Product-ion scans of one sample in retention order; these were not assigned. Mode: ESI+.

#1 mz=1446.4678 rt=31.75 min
strong (>30%): 264.0871 160.0396 107.0497 459.1412 178.0502
medium (5-30%): 265.0906 161.0481 460.1451 442.1382
weak (<5%): 282.0982 196.0611 554.1940 147.0766 441.1303 161.0427 105.0341 130.0503 246.0765

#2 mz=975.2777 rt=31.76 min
strong (>30%): 499.1335
medium (5-30%): 322.0899 500.1371
weak (<5%): 107.0498 264.0876 202.7958 292.0266 304.0791 148.9922 265.0905 456.2932 160.0400 811.1886 116.0712 69.0343 73.0061 419.3502 466.8576

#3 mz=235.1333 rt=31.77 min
strong (>30%): 175.1122 189.1278 171.1172 83.0499 217.1228 171.0444 67.0551 111.0447
medium (5-30%): 161.1328 161.0964 199.1122 101.0604 133.0652 147.0808 199.0394 157.1018 119.0861 156.0938

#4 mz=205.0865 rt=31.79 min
strong (>30%): 149.0236
medium (5-30%): 163.9405 129.0913 87.0448 57.0708 150.0269
weak (<5%): 149.1328 69.0707 109.1017 123.1172 187.1121 169.1225 159.1171 95.0861 125.1329 205.0862 128.9511 133.1014

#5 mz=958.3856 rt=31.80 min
strong (>30%): 136.0759 282.1129 162.0551 471.1559 351.0971
medium (5-30%): 263.1026 265.1178 526.1987 623.2158 325.1182 223.1082 107.0497 240.1026 811.1882 217.0973 114.0737 613.2302 456.3007

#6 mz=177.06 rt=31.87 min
strong (>30%): 149.0236
medium (5-30%): 128.9511 135.9456 59.0500 150.0269 114.9719
weak (<5%): 158.9615 96.9616 161.0963 159.0807 107.9509 159.1171 101.0603 131.0858 159.9462 146.9615 55.9353 117.0703

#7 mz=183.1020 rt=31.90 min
strong (>30%): 95.0862 105.0340 109.1017 98.9848 137.0963 165.0912 183.1019 119.0859 113.9641
medium (5-30%): 81.0706 123.1172 127.0158 93.0705 147.1170 123.0808 69.0343 165.1276 67.0551

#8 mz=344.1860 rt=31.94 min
strong (>30%): 173.1328 201.1277 119.0860
medium (5-30%): 131.0858 173.0965 174.1361 145.1014 202.1310 172.0885
weak (<5%): 120.0893 101.0239 183.1172 159.0808 174.0997 132.0892 163.0755 158.1092 157.1014

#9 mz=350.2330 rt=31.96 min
strong (>30%): 116.0711 350.2326 201.1277 332.2221 173.1328
medium (5-30%): 74.0972 70.0660 119.0860 114.0555 271.0605 304.2274 189.1642 95.0862 333.2256 133.1015 173.0965 202.1311 131.0859

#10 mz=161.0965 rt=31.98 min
strong (>30%): 161.0963 133.0650
medium (5-30%): 134.0683
weak (<5%): 117.0703 119.0859 101.0603 143.0858 105.0705 87.0447 117.9802 143.0704 133.1012 84.9604 129.0549 97.1019 69.0707 125.0601 143.1069

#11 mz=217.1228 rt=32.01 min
strong (>30%): 69.0707 111.1172 217.1225 171.1169 175.1119 189.1275
medium (5-30%): 137.0962 147.0805 89.0603 165.0912 199.1119 119.0858 95.0861 83.0498 188.0834 161.0962 189.0914 183.1018

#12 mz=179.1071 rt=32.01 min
strong (>30%): 161.0963 59.0500 179.1069 119.0859
medium (5-30%): 105.0340 121.0652 89.0604 162.0995 73.0292 107.0708 133.0650 163.1330 91.0549 150.0269 161.0600
weak (<5%): 120.0892 133.1014 161.1327

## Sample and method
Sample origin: Aspergillus aculeatus
Mass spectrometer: Q Exactive
Title: FAC-MS A terreus
